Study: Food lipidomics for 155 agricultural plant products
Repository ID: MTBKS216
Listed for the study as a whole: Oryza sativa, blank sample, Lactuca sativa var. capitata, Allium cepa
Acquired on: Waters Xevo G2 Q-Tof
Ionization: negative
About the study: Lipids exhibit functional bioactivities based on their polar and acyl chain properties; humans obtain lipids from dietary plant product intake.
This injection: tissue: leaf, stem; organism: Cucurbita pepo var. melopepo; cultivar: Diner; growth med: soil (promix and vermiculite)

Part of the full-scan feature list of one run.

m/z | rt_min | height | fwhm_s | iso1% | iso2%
981.513 | 5.02 | 7.5e2 | 2 | - | -
1008.535 | 5.02 | 5.5e2 | 2 | - | -
801.549 | 5.02 | 3.8e2 | 2 | - | -
1013.585 | 5.02 | 3.8e2 | 2 | - | -
913.686 | 5.02 | 5.9e2 | 4 | - | -
942.654 | 5.03 | 4.7e2 | 4 | - | -
805.582 | 5.03 | 4.2e2 | 2 | - | -
461.402 | 5.03 | 2.8e2 | 2 | - | -
912.686 | 5.03 | 5.7e2 | 4 | - | -
802.549 | 5.03 | 4.1e2 | 2 | - | -
320.713 | 5.03 | 2.4e2 | 4 | - | -
144.882 | 5.04 | 5.1e2 | 6 | - | -
913.670 | 5.04 | 3.2e2 | 3 | - | -
990.663 | 5.04 | 3.0e2 | 2 | - | -
916.670 | 5.04 | 4.8e2 | 2 | - | -
485.269 | 5.04 | 4.7e2 | 2 | - | -
1005.498 | 5.04 | 4.5e2 | 2 | - | -
960.723 | 5.04 | 2.9e2 | 1 | - | -
439.413 | 5.04 | 2.5e2 | 2 | - | -
858.615 | 5.04 | 2.5e2 | 3 | - | -
981.527 | 5.04 | 5.1e2 | 3 | - | -
670.455 | 5.05 | 4.7e2 | 8 | - | -
1016.514 | 5.05 | 4.7e2 | 3 | - | -
106.041 | 5.05 | 2.4e2 | 7 | - | -
802.566 | 5.06 | 5.9e2 | 5 | - | -
1022.510 | 5.06 | 5.6e2 | 3 | - | -
988.525 | 5.06 | 4.0e2 | 3 | - | -
1068.513 | 5.06 | 2.8e2 | 2 | - | -
1038.521 | 5.06 | 2.6e2 | 2 | - | -
1015.534 | 5.06 | 2.1e2 | 4 | - | -
771.571 | 5.07 | 7.2e2 | 4 | - | -
856.618 | 5.07 | 4.6e2 | 2 | - | -
1006.520 | 5.07 | 4.3e2 | 2 | - | -
928.630 | 5.07 | 3.9e2 | 3 | - | -
944.491 | 5.07 | 3.2e2 | 3 | - | -
951.524 | 5.07 | 5.4e2 | 1 | - | -
1037.542 | 5.07 | 4.5e2 | 2 | - | -
824.554 | 5.07 | 3.4e2 | 4 | - | -
796.591 | 5.07 | 3.0e2 | 3 | - | -
101.935 | 5.07 | 2.8e2 | 1 | - | -
833.631 | 5.07 | 3.3e2 | 2 | - | -
996.561 | 5.07 | 3.1e2 | 2 | - | -
769.568 | 5.07 | 2.5e2 | 2 | - | -
981.518 | 5.08 | 5.6e2 | 5 | - | -
695.463 | 5.08 | 5.4e2 | 1 | - | -
772.571 | 5.08 | 4.3e2 | 2 | - | -
987.522 | 5.08 | 4.1e2 | 2 | - | -
673.477 | 5.08 | 3.5e2 | 2 | - | -
868.536 | 5.08 | 2.4e2 | 3 | - | -
960.496 | 5.08 | 2.1e2 | 4 | - | -
671.463 | 5.08 | 6.1e2 | 5 | - | -
995.542 | 5.08 | 3.4e2 | 3 | - | -
160.842 | 5.08 | 3.0e2 | 1 | - | -
1023.479 | 5.08 | 2.6e2 | 2 | - | -
1003.520 | 5.08 | 2.5e2 | 4 | - | -
124.051 | 5.08 | 2.2e2 | 3 | - | -
1012.561 | 5.09 | 4.9e2 | 3 | - | -
833.601 | 5.09 | 3.3e2 | 2 | - | -
858.636 | 5.09 | 3.3e2 | 3 | - | -
865.630 | 5.09 | 8.1e2 | 2 | - | -
801.553 | 5.09 | 3.5e2 | 3 | - | -
820.587 | 5.09 | 2.4e2 | 2 | - | -
1067.510 | 5.09 | 2.4e2 | 2 | - | -
803.558 | 5.09 | 2.3e2 | 3 | - | -
951.509 | 5.10 | 7.7e2 | 2 | - | -
123.057 | 5.10 | 3.2e2 | 2 | - | -
130.044 | 5.10 | 2.7e2 | 2 | - | -
988.499 | 5.10 | 3.4e2 | 4 | - | -
691.439 | 5.11 | 8.0e2 | 6 | - | -
959.483 | 5.11 | 4.5e2 | 3 | - | -
322.716 | 5.11 | 3.9e2 | 8 | - | -
692.433 | 5.11 | 3.1e2 | 3 | - | -
828.670 | 5.11 | 2.4e2 | 2 | - | -
984.544 | 5.11 | 6.0e2 | 3 | - | -
960.505 | 5.11 | 5.0e2 | 2 | - | -
1021.481 | 5.11 | 4.6e2 | 5 | - | -
879.628 | 5.11 | 3.3e2 | 2 | - | -
162.840 | 5.12 | 5.4e2 | 1 | - | -
1085.494 | 5.12 | 4.1e2 | 3 | - | -
844.627 | 5.12 | 2.0e2 | 3 | - | -
693.449 | 5.12 | 8.1e2 | 5 | 62 | -
986.507 | 5.12 | 7.2e2 | 2 | - | -
982.528 | 5.12 | 6.9e2 | 7 | - | -
199.806 | 5.12 | 6.8e2 | 6 | - | -
877.618 | 5.12 | 6.5e2 | 3 | - | -
856.607 | 5.12 | 5.7e2 | 2 | - | -
855.601 | 5.12 | 3.3e2 | 3 | - | -
1083.502 | 5.12 | 2.9e2 | 2 | - | -
867.600 | 5.12 | 2.9e2 | 2 | - | -
1006.476 | 5.12 | 2.1e2 | 3 | - | -
100.936 | 5.13 | 6.9e2 | 6 | - | -
878.628 | 5.13 | 5.9e2 | 4 | - | -
626.546 | 5.13 | 4.8e2 | 2 | - | -
1022.494 | 5.13 | 4.4e2 | 1 | - | -
697.479 | 5.13 | 3.0e2 | 2 | - | -
671.455 | 5.13 | 6.2e2 | 1 | - | -
813.577 | 5.15 | 7.7e2 | 2 | - | -
972.710 | 5.15 | 6.1e2 | 8 | 62 | -
1008.535 | 5.15 | 6.1e2 | 4 | - | -
980.545 | 5.15 | 3.2e2 | 3 | - | -
255.832 | 5.15 | 3.1e2 | 7 | - | -
1017.579 | 5.15 | 2.9e2 | 9 | - | -
1096.487 | 5.15 | 2.8e2 | 3 | - | -
1014.555 | 5.15 | 2.0e2 | 8 | - | -
219.845 | 5.17 | 8.0e2 | 6 | - | -
961.550 | 5.17 | 6.8e2 | 12 | - | -
993.540 | 5.17 | 5.5e2 | 11 | - | -
221.843 | 5.17 | 5.0e2 | 8 | - | -
1030.586 | 5.17 | 4.0e2 | 9 | - | -
1069.390 | 5.17 | 3.6e2 | 7 | - | -
1025.573 | 5.17 | 2.9e2 | 7 | - | -
396.399 | 5.18 | 4.4e2 | 7 | - | -
257.818 | 5.18 | 3.3e2 | 10 | - | -
998.578 | 5.18 | 2.4e2 | 8 | - | -
1074.379 | 5.18 | 2.3e2 | 6 | - | -
939.223 | 5.20 | 6.0e2 | 9 | - | -
935.528 | 5.20 | 5.3e2 | 9 | 65 | -
937.264 | 5.20 | 5.2e2 | 9 | - | -
1031.554 | 5.20 | 3.7e2 | 13 | - | -
957.523 | 5.23 | 5.4e2 | 8 | - | -
1006.558 | 5.23 | 4.7e2 | 7 | - | -
939.319 | 5.23 | 4.4e2 | 11 | - | -
985.556 | 5.23 | 3.6e2 | 7 | - | -
1038.488 | 5.23 | 3.2e2 | 9 | - | -
1024.564 | 5.25 | 4.7e2 | 9 | - | -
1071.389 | 5.25 | 4.6e2 | 6 | - | -
1001.576 | 5.25 | 4.2e2 | 12 | - | -
968.542 | 5.25 | 2.2e2 | 14 | - | -
990.583 | 5.28 | 5.3e2 | 11 | - | -
1055.515 | 5.28 | 3.9e2 | 10 | - | -
902.702 | 5.28 | 3.2e2 | 7 | - | -
1021.565 | 5.30 | 6.1e2 | 12 | - | -
1007.552 | 5.30 | 5.4e2 | 5 | - | -
1050.517 | 5.30 | 2.8e2 | 11 | - | -
941.642 | 5.32 | 6.8e2 | 4 | 63 | -
991.502 | 5.32 | 6.6e2 | 4 | - | -
996.568 | 5.32 | 5.2e2 | 8 | - | -
1012.577 | 5.32 | 3.4e2 | 10 | - | -
137.009 | 5.32 | 3.4e2 | 13 | - | -
1004.667 | 5.34 | 6.4e2 | 8 | - | -
841.581 | 5.34 | 3.2e2 | 6 | - | -
654.608 | 5.35 | 4.2e2 | 4 | - | -
884.649 | 5.37 | 4.7e2 | 2 | - | -
763.595 | 5.37 | 3.0e2 | 4 | - | -
802.568 | 5.37 | 2.6e2 | 5 | - | -
109.041 | 5.37 | 8.4e2 | 13 | - | -
100.934 | 5.37 | 7.0e2 | 11 | - | -
854.608 | 5.37 | 5.1e2 | 5 | - | -
800.562 | 5.37 | 4.0e2 | 7 | - | -
717.614 | 5.38 | 6.5e2 | 4 | - | -
814.590 | 5.38 | 5.1e2 | 4 | - | -
865.661 | 5.38 | 5.0e2 | 2 | - | -
468.456 | 5.38 | 4.1e2 | 5 | - | -
718.608 | 5.38 | 4.1e2 | 6 | - | -
830.593 | 5.38 | 3.8e2 | 1 | - | -
144.879 | 5.38 | 3.6e2 | 2 | - | -
691.587 | 5.38 | 3.5e2 | 3 | - | -
937.689 | 5.38 | 2.9e2 | 4 | - | -
717.597 | 5.38 | 5.1e2 | 5 | - | -
929.494 | 5.38 | 4.0e2 | 2 | - | -
953.534 | 5.38 | 3.9e2 | 2 | - | -
485.287 | 5.38 | 3.5e2 | 7 | - | -
322.710 | 5.38 | 3.0e2 | 5 | - | -
1005.547 | 5.38 | 2.9e2 | 3 | - | -
1004.507 | 5.38 | 2.1e2 | 6 | - | -
672.466 | 5.38 | 2.1e2 | 1 | - | -
914.687 | 5.38 | 4.2e2 | 8 | - | -
978.565 | 5.38 | 4.0e2 | 1 | - | -
941.699 | 5.38 | 3.0e2 | 6 | - | -
692.583 | 5.38 | 2.8e2 | 3 | - | -
691.433 | 5.39 | 6.0e2 | 7 | - | -
735.570 | 5.39 | 4.9e2 | 3 | - | -
827.683 | 5.39 | 4.7e2 | 6 | - | -
722.610 | 5.39 | 3.6e2 | 5 | - | -
320.718 | 5.39 | 3.5e2 | 13 | - | -
910.678 | 5.39 | 2.8e2 | 5 | - | -
923.650 | 5.40 | 6.5e2 | 7 | - | -
693.449 | 5.40 | 5.5e2 | 7 | - | -
144.882 | 5.40 | 5.0e2 | 8 | - | -
720.619 | 5.40 | 3.7e2 | 5 | - | -
952.532 | 5.41 | 4.4e2 | 4 | - | -
939.662 | 5.41 | 3.1e2 | 4 | - | -
908.704 | 5.41 | 3.1e2 | 4 | - | -
913.675 | 5.41 | 3.0e2 | 2 | - | -
764.580 | 5.42 | 8.1e2 | 5 | - | -
924.637 | 5.42 | 7.2e2 | 4 | - | -
197.807 | 5.42 | 5.4e2 | 4 | - | -
909.697 | 5.42 | 4.5e2 | 5 | - | -
675.579 | 5.42 | 3.1e2 | 7 | - | -
981.578 | 5.42 | 2.7e2 | 9 | - | -
123.059 | 5.42 | 2.6e2 | 7 | - | -
158.978 | 5.43 | 5.4e2 | 11 | - | -
1078.728 | 5.43 | 4.2e2 | 5 | - | -
724.617 | 5.43 | 2.3e2 | 4 | - | -
915.685 | 5.45 | 4.3e2 | 7 | - | -
802.607 | 5.45 | 3.6e2 | 2 | - | -
854.593 | 5.45 | 3.6e2 | 6 | - | -
857.602 | 5.45 | 2.3e2 | 7 | - | -
124.052 | 5.45 | 2.2e2 | 7 | - | -
671.470 | 5.46 | 7.3e2 | 11 | - | -
